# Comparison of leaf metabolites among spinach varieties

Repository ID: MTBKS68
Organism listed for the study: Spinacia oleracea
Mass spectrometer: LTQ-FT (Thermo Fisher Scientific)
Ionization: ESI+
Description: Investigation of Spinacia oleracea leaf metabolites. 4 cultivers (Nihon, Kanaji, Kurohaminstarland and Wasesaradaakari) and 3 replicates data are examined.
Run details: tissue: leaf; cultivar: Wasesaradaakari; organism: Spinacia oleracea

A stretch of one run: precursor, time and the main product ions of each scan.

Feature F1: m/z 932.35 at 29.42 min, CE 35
Peak m/z	Abund
656.82	1644
688.35	1263
733.41	2064
747.73	3276
766.59	1124
794.91	1168
814.07	1234
837.19	2251
860.38	2783
865.68	1586
877.54	1399
884.58	1172
898.75	10000
915.44	1663

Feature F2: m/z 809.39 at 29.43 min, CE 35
Peak m/z	Abund
379.09	1310
636.20	909
664.46	850
677.32	1898
679.34	1523
680.34	4116
681.22	1191
773.37	888
777.15	942
780.34	10000
781.31	4941
790.39	3035
791.49	3628
792.33	1143

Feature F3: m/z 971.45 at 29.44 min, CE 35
Peak m/z	Abund
372.12	870
498.85	437
558.06	944
668.19	3096
695.54	494
765.48	2313
820.32	1362
884.74	4739
914.59	1021
934.19	10000
934.92	1888

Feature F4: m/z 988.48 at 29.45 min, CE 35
Peak m/z	Abund
355.13	4956
437.38	1274
453.42	5996
576.95	8149
660.51	5938
679.45	5898
763.36	2338
801.26	1809
823.50	10000
954.44	4597
970.40	2834

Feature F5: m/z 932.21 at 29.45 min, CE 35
Peak m/z	Abund
471.01	1462
756.88	1265
766.36	1415
767.06	2173
828.05	1750
837.10	1376
860.91	3311
862.06	1044
878.70	1061
880.65	938
894.23	1544
898.59	10000
910.56	1039
911.48	1234

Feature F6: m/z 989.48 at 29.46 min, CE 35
Peak m/z	Abund
801.27	9717
842.29	6572
905.13	10000

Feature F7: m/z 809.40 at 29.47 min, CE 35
Peak m/z	Abund
566.21	872
635.13	945
680.49	1781
685.64	917
697.62	905
735.30	2098
735.94	971
764.47	1046
765.31	978
780.37	10000
781.30	3716
790.38	936
791.28	6006
792.44	2451

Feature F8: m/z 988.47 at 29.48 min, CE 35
Peak m/z	Abund
641.05	488
679.36	794
826.08	956
966.49	1383
970.25	10000

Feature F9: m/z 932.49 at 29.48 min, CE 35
Peak m/z	Abund
440.45	731
672.01	596
728.31	778
756.79	865
790.17	1760
799.28	1246
807.20	626
833.44	569
860.77	5757
889.07	999
898.72	10000
899.59	602
912.32	1497
917.70	1564

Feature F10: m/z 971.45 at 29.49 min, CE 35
Peak m/z	Abund
423.21	1672
606.28	4451
634.25	1234
809.03	7451
817.01	6890
824.42	10000
866.88	5771
898.07	2964
917.49	2837

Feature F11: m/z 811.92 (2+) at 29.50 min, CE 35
Peak m/z	Abund
666.21	1084
666.93	1122
680.00	1396
680.80	6875
723.51	1433
728.40	858
736.77	4851
737.48	10000
788.78	2079
794.07	1276
1164.80	818
1165.58	1013
1166.48	1829
1223.59	861

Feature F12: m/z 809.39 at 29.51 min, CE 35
Peak m/z	Abund
333.91	651
552.12	720
553.17	1366
583.15	997
680.43	4189
742.64	759
761.25	1438
763.47	1366
780.43	10000
781.56	5830
789.25	1665
790.57	751
791.39	3933
792.32	1335

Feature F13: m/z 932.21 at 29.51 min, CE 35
Peak m/z	Abund
766.46	1246
790.12	1543
799.39	1681
837.32	1470
852.24	1149
859.96	1115
860.80	2335
861.47	2783
865.84	1510
893.64	2072
896.87	1815
898.76	10000
904.00	1185
918.37	1096

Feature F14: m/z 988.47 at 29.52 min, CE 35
Peak m/z	Abund
454.82	2468
514.46	1621
530.32	1801
647.48	2241
739.03	2206
745.13	2080
798.41	10000
873.61	3242
929.51	1625
960.12	3455

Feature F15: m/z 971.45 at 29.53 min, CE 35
Peak m/z	Abund
373.10	580
474.21	2261
759.16	1365
884.67	2803
937.63	10000
953.56	2465

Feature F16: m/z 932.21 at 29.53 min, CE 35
Peak m/z	Abund
505.03	2712
575.27	1699
721.42	3525
745.06	1346
790.23	3083
861.01	3418
887.12	1023
889.83	1740
892.30	4021
896.56	10000
898.48	6606

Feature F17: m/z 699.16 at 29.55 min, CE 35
Peak m/z	Abund
260.07	786
331.00	580
347.09	10000
353.11	1428

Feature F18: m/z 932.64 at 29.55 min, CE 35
Peak m/z	Abund
471.11	1160
730.48	1071
790.28	1627
793.97	1074
800.15	2306
836.96	1538
837.77	3958
851.68	1451
860.77	6543
861.58	1294
866.56	1339
875.06	1282
898.77	10000
907.49	1073

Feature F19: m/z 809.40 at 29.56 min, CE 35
Peak m/z	Abund
396.23	1124
492.09	922
647.51	865
669.08	1006
680.41	3584
681.35	869
698.43	1057
735.22	2406
759.57	1044
760.66	2157
764.32	1340
780.29	10000
781.28	5283
791.34	3401

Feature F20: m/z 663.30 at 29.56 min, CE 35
Peak m/z	Abund
448.14	1411
474.12	1277
492.06	967
506.05	2206
587.18	519
595.19	722
613.12	1611
627.15	988
631.13	10000

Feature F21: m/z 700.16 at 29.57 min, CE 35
Peak m/z	Abund
260.14	1004
261.13	586
314.05	519
315.06	637
331.04	650
332.09	929
333.16	416
347.09	9658
348.08	10000
353.08	1478
354.12	1285

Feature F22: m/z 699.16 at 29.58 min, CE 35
Peak m/z	Abund
260.10	784
331.01	586
332.18	411
347.09	10000
353.06	1422

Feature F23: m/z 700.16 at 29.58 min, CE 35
Peak m/z	Abund
260.06	1025
261.14	609
313.97	457
331.04	538
332.04	1081
347.09	9224
348.08	10000
353.03	1364
354.04	1171

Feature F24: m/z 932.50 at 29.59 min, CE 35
Peak m/z	Abund
738.51	3875
803.97	3970
828.30	2130
836.21	2534
842.19	2844
847.40	2371
850.66	2462
855.29	3623
860.72	10000
865.89	2255
880.35	2383
898.45	8057
899.24	3547
918.19	3062

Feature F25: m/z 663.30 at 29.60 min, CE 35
Peak m/z	Abund
401.17	445
448.24	1346
474.15	1273
492.12	839
506.12	1833
587.25	516
595.30	466
613.18	1527
627.20	821
631.11	10000

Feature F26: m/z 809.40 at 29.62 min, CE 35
Peak m/z	Abund
531.76	1108
655.00	1741
664.67	1250
672.87	1407
680.55	1403
681.39	2009
697.33	1571
734.97	1934
763.56	1169
766.38	1110
780.48	10000
781.49	2439
791.17	6167
792.34	2294

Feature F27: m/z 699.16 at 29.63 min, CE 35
Peak m/z	Abund
260.12	906
314.10	418
331.11	643
347.09	10000
353.05	1243

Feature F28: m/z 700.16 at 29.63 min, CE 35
Peak m/z	Abund
260.15	1121
261.10	814
314.01	458
315.05	464
331.04	614
332.06	942
347.09	9238
348.06	10000
353.04	1359
354.07	1361

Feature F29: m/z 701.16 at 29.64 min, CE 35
Peak m/z	Abund
260.13	1101
261.08	880
262.08	541
314.11	556
315.10	620
331.03	791
332.04	963
333.02	805
347.09	9438
348.07	9404
349.06	10000
353.03	1531
354.06	1561
355.11	1346

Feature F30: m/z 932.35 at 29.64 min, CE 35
Peak m/z	Abund
689.19	2641
700.00	4802
703.03	2973
733.59	4620
766.66	8047
788.51	4047
818.49	4663
827.75	9742
842.52	3448
860.85	8591
863.22	2715
880.83	4076
898.54	10000
899.17	9971

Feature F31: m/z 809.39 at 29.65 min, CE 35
Peak m/z	Abund
405.19	1140
569.35	2400
680.30	8433
681.29	2355
697.32	1378
760.99	3242
763.59	3196
767.70	2423
774.87	1400
780.28	10000
781.22	9614
790.32	4097
791.32	3938
792.55	3650

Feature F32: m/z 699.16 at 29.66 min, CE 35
Peak m/z	Abund
260.10	894
314.17	475
331.09	656
347.07	10000
353.03	1306

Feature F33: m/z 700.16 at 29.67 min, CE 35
Peak m/z	Abund
260.08	986
261.10	735
314.21	449
331.05	673
332.09	894
347.09	9224
348.06	10000
353.05	1862
354.06	1317

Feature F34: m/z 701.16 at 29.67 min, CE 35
Peak m/z	Abund
260.03	1162
261.05	1276
262.14	443
314.10	803
315.26	403
331.03	698
332.17	1089
333.07	941
347.08	9961
348.09	10000
349.14	9727
353.10	1476
354.10	1598
355.11	1577

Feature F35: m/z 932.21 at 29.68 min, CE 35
Peak m/z	Abund
714.15	1301
766.79	976
785.17	1090
789.54	1559
799.73	3276
823.65	1345
837.41	4070
846.61	1293
860.00	1478
861.17	1838
866.16	1073
897.05	1113
898.60	10000
899.40	2205

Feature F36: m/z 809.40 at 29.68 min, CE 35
Peak m/z	Abund
552.83	1313
665.40	1978
667.45	1735
680.29	3025
681.47	2168
697.42	1777
698.54	1176
760.86	2739
778.08	1353
780.29	10000
781.24	5063
790.28	7349
791.29	7104
792.21	1667

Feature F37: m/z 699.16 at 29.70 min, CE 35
Peak m/z	Abund
260.10	807
314.03	411
331.07	562
347.19	10000
353.06	1288

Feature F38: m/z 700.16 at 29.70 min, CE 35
Peak m/z	Abund
260.15	880
261.21	740
314.19	562
331.04	617
332.07	1007
333.13	541
347.05	9204
348.06	10000
353.05	1615
354.07	1398

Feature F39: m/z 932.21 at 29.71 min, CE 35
Peak m/z	Abund
690.10	1615
699.42	2482
760.83	1808
767.19	1837
799.63	2534
837.66	3027
851.91	1895
860.67	4163
861.50	3718
873.45	1803
889.70	1294
898.72	10000
915.31	3164
917.91	1711

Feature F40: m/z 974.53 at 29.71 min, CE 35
Peak m/z	Abund
608.33	1686
704.62	10000
716.14	1047
762.82	1316
786.46	3396
811.49	3889
899.71	4243
957.76	623

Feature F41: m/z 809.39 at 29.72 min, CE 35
Peak m/z	Abund
569.37	840
676.06	670
680.31	3560
697.11	822
701.58	760
742.56	686
744.52	849
760.56	679
764.50	901
780.39	10000
781.48	3586
790.24	2362
791.29	2815
792.35	1887

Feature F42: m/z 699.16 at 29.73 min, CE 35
Peak m/z	Abund
260.12	878
314.11	513
331.09	595
347.08	10000
353.01	1428

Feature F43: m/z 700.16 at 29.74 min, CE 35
Peak m/z	Abund
260.10	1029
261.17	607
315.14	443
331.11	714
332.05	942
347.13	10000
348.15	8950
352.98	1633
354.03	1353

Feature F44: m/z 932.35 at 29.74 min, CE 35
Peak m/z	Abund
574.93	1511
733.36	2659
752.18	1445
790.44	1877
798.64	1722
804.02	2113
824.00	1471
837.37	2542
861.28	2883
863.50	1982
876.46	1467
885.05	3149
898.79	10000
905.44	1948

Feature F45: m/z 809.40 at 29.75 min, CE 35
Peak m/z	Abund
396.24	1879
606.46	1232
629.78	1091
680.24	2002
697.46	2744
762.28	1816
763.63	2688
764.30	1190
774.25	1343
780.40	10000
781.44	7266
790.79	3618
791.63	2866
792.46	1616

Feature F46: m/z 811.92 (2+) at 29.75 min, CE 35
Peak m/z	Abund
666.08	662
667.01	1639
680.17	2223
680.91	4729
723.57	1372
728.65	632
736.64	3538
737.43	10000
789.02	2793
794.05	1114
1067.52	634
1165.48	943
1166.48	1709
1223.60	671

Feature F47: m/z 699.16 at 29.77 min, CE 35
Peak m/z	Abund
260.08	1045
314.11	418
331.12	576
347.08	10000
353.11	1649

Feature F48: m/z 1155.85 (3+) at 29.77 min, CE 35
Peak m/z	Abund
1085.42	1755
1087.81	1970
1093.56	3665
1101.55	2181
1107.40	1831
1111.63	4167
1113.89	2412
1117.28	4502
1118.21	2192
1123.37	6416
1126.61	10000
1135.61	2219
1395.52	1790
1502.34	3459

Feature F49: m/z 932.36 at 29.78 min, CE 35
Peak m/z	Abund
691.62	1835
733.93	1989
766.23	3149
804.34	3772
837.17	5303
852.52	2446
854.77	1580
860.77	2942
879.82	2184
892.69	2688
898.40	10000
899.23	9893
900.70	2023
911.67	3914

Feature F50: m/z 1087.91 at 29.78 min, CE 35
Peak m/z	Abund
766.42	2050
767.47	1677
828.18	1367
837.09	1652
860.89	5728
865.88	2959
898.47	10000
917.83	3855
970.35	1533
979.63	4307
1028.50	1382
1029.29	2124
1046.68	1748
1067.66	1711

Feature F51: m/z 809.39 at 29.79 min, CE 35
Peak m/z	Abund
395.98	1469
492.19	1603
583.84	1453
675.62	2146
680.26	3989
735.38	4153
760.86	4385
767.49	1967
780.46	10000
781.37	5361
788.03	1598
790.75	1967
791.56	8081
792.39	2200

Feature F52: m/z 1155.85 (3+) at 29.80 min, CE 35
Peak m/z	Abund
1045.21	1498
1087.58	3481
1093.15	2781
1107.47	1519
1108.29	1741
1111.56	3403
1114.80	1519
1117.12	3828
1123.07	7114
1126.45	10000
1129.73	1735
1131.70	1754
1140.89	2411
1502.06	2113

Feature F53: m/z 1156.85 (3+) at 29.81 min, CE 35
Peak m/z	Abund
1070.99	1979
1093.86	5352
1094.69	1649
1107.82	2251
1108.69	1794
1117.54	5020
1118.51	3359
1121.09	2546
1123.51	10000
1126.91	9912
1135.68	2559
1141.16	1799
1502.68	4421
1640.44	2217

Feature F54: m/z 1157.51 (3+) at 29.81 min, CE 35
Peak m/z	Abund
1075.22	1910
1094.27	5464
1108.16	2164
1109.44	2151
1112.21	3362
1118.13	10000
1121.30	2720
1123.86	9888
1127.16	8701
1127.80	3098
1133.25	2461
1142.02	4460
1396.26	2522
1503.04	4753

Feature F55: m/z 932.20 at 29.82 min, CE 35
Peak m/z	Abund
332.43	2912
568.49	2833
706.03	2349
733.97	2373
738.45	2551
747.43	3439
776.03	2870
785.51	3395
837.12	10000
860.84	3350
880.44	2854
896.97	4400
898.43	5923
917.31	2419

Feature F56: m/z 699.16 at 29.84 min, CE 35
Peak m/z	Abund
260.15	897
314.10	426
330.97	691
347.15	10000
353.16	1324

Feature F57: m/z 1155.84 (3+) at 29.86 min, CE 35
Peak m/z	Abund
1069.93	3496
1084.09	2510
1093.66	4226
1108.11	3535
1112.03	2131
1117.19	10000
1120.60	4114
1123.02	8843
1126.46	8989
1131.63	3235
1135.26	3604
1140.95	2688
1395.36	2219
1501.99	4614

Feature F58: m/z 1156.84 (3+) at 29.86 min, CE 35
Peak m/z	Abund
1074.43	4260
1084.45	3042
1088.18	3208
1093.86	5161
1107.67	3569
1108.48	3110
1117.74	5107
1123.67	10000
1126.55	5327
1127.24	7930
1132.69	3350
1135.71	4817
1141.63	5288
1640.39	3049

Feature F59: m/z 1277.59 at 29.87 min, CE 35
Peak m/z	Abund
1230.54	10000

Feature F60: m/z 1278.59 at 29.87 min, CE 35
Peak m/z	Abund
485.47	10000

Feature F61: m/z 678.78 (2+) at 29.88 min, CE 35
Peak m/z	Abund
320.37	1885
343.61	3293
358.89	4438
502.89	1864
516.78	3462
524.21	7065
554.08	2676
619.00	2473
625.48	2311
642.11	4736
646.42	4097
647.15	5669
654.65	10000
661.23	5703

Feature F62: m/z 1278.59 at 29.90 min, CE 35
Peak m/z	Abund
1190.31	10000

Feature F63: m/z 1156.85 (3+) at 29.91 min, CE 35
Peak m/z	Abund
1083.87	4211
1084.86	2571
1093.51	3076
1101.09	2739
1108.51	4214
1117.16	6289
1117.97	5977
1123.41	10000
1126.65	7637
1127.30	2805
1135.50	4236
1136.32	2581
1141.11	3628
1502.97	3206

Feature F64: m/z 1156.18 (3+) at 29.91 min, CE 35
Peak m/z	Abund
1069.86	3289
1074.21	2671
1078.67	2808
1079.54	2964
1093.40	4058
1106.88	2300
1107.74	2627
1111.30	3494
1117.00	7256
1122.97	6084
1126.40	10000
1129.80	3076
1135.52	2411
1501.85	3040

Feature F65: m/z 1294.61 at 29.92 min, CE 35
Peak m/z	Abund
1173.12	8008
1261.61	10000

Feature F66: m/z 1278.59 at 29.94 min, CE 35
Peak m/z	Abund
809.46	10000
823.10	3003

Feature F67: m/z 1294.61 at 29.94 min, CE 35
Peak m/z	Abund
1026.90	10000

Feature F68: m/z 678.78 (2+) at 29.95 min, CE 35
Peak m/z	Abund
335.17	5640
358.99	5439
449.44	2576
499.60	2944
511.31	2764
516.89	5010
520.22	4316
521.91	2008
586.68	2783
619.13	2698
632.30	6221
645.90	4548
647.31	5093
660.00	10000

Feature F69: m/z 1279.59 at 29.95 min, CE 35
Peak m/z	Abund
1227.45	10000
1260.94	1556

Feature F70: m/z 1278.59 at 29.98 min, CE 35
Peak m/z	Abund
936.28	2603
1250.67	10000

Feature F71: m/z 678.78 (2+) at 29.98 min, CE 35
Peak m/z	Abund
215.97	1686
342.35	3950
359.14	4421
470.30	2483
523.45	1825
524.39	1732
628.30	3337
631.86	7070
642.10	2576
645.42	3433
647.32	3906
650.75	10000
660.18	2756
766.21	1733

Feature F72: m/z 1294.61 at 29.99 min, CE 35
Peak m/z	Abund
627.46	1151
682.17	3040
711.72	2546
739.54	851
850.01	10000
912.66	1572
940.53	2966
1068.09	2546
1079.09	1571
1192.68	9561
1240.79	4456
1242.67	1395

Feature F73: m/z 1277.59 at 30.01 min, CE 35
Peak m/z	Abund
1259.18	10000

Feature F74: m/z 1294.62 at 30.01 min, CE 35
Peak m/z	Abund
467.22	1962
828.22	10000

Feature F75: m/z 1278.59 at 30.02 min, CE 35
Peak m/z	Abund
463.01	10000

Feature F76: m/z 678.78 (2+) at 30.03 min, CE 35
Peak m/z	Abund
418.01	2416
441.05	2510
465.16	2935
505.84	1733
510.07	2456
590.13	1895
609.95	3025
619.62	7593
628.18	1758
641.89	4539
646.29	10000
647.22	4341
650.53	1664
660.74	4368

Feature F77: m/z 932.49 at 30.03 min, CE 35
Peak m/z	Abund
489.20	1550
507.91	1057
688.24	883
714.38	3333
742.40	2673
775.73	1603
799.75	3521
837.78	2025
842.99	1672
861.04	10000
874.16	1054
880.29	1440
893.96	2632
898.75	8994

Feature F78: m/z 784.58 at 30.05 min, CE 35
Peak m/z	Abund
255.27	1479
502.38	3796
504.16	2700
520.50	2007
522.13	2058
553.30	10000
582.23	2081
598.35	1467
599.72	1614
600.50	3979
610.16	1353
622.43	1860
630.16	1082
751.79	2588

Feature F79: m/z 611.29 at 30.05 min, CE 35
Peak m/z	Abund
195.14	1840
196.21	951
366.26	1201
367.17	1020
370.17	760
397.21	3770
398.23	7290
399.23	9141
437.21	876
438.26	1428
448.21	2303
449.25	7358
450.26	10000
579.21	4302

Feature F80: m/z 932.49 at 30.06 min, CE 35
Peak m/z	Abund
514.33	1343
733.25	830
790.34	1427
807.41	1066
836.97	1162
837.86	1174
863.07	1000
876.43	748
880.74	1065
897.04	2322
898.43	10000
899.34	1277
907.96	1196
911.31	1995

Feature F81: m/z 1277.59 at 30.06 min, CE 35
Peak m/z	Abund
830.42	6191
1258.85	10000

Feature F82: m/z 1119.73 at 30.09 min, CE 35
Peak m/z	Abund
564.14	4387
1038.83	10000
1073.48	7739

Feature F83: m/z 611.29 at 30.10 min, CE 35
Peak m/z	Abund
195.13	1486
196.16	1384
236.24	1014
366.38	1105
370.15	1295
397.21	4004
398.21	7505
399.27	9316
436.24	842
438.17	1610
448.34	2539
449.23	7036
450.17	10000
579.33	4651

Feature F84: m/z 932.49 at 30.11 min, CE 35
Peak m/z	Abund
583.60	2292
608.52	3298
671.16	2441
730.37	3082
747.42	4575
771.26	4497
784.40	1627
828.11	2699
852.28	3988
860.87	9012
873.15	2356
884.31	5950
888.13	3898
898.99	10000

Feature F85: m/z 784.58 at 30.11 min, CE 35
Peak m/z	Abund
413.52	7300
472.08	7236
480.21	8218
502.17	5742
504.32	7153
512.49	9702
520.18	7168
522.54	7119
602.78	10000
685.55	7002
732.04	6396
734.38	4116
748.09	4238
750.12	4370

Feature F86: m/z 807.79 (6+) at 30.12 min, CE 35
Peak m/z	Abund
741.70	3618
742.33	1048
759.78	6147
760.66	987
780.38	952
840.60	2678
846.82	2043
900.01	1255
903.50	1449
918.81	1604
919.42	1611
987.75	942
1012.75	10000
1120.40	1293

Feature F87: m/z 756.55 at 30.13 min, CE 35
Peak m/z	Abund
219.18	2144
328.79	2849
330.19	7720
430.87	1602
495.93	1321
500.28	4561
511.28	1599
531.21	1246
533.27	1250
548.83	4502
560.98	1307
602.53	2844
711.33	10000
739.07	1710

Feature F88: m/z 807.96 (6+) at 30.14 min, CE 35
Peak m/z	Abund
685.41	1582
732.91	1194
741.97	2408
759.90	5112
767.13	1212
840.62	2216
846.97	1864
900.06	1176
903.37	1592
919.00	2810
963.38	1217
1012.67	10000
1013.38	1503
1120.31	1504

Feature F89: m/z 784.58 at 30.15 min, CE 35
Peak m/z	Abund
359.24	3706
502.39	9561
504.39	6279
536.26	4814
599.42	8486
629.09	4836
643.61	7480
646.37	5874
674.09	7988
701.84	3677
708.85	3872
738.32	5835
752.00	4253
766.21	10000

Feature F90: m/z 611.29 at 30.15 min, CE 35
Peak m/z	Abund
195.10	1655
196.21	950
367.28	1113
370.12	1064
397.14	3643
398.21	6992
399.26	8789
437.04	976
438.15	1126
448.13	2349
449.22	7700
450.14	10000
578.43	1003
579.24	4055

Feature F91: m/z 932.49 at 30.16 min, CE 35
Peak m/z	Abund
389.85	1622
470.74	1311
540.33	1383
650.70	1393
708.28	2734
799.92	4058
816.17	5020
855.05	2908
860.79	10000
865.40	1796
879.98	3081
889.89	2891
896.61	5996
917.44	3606
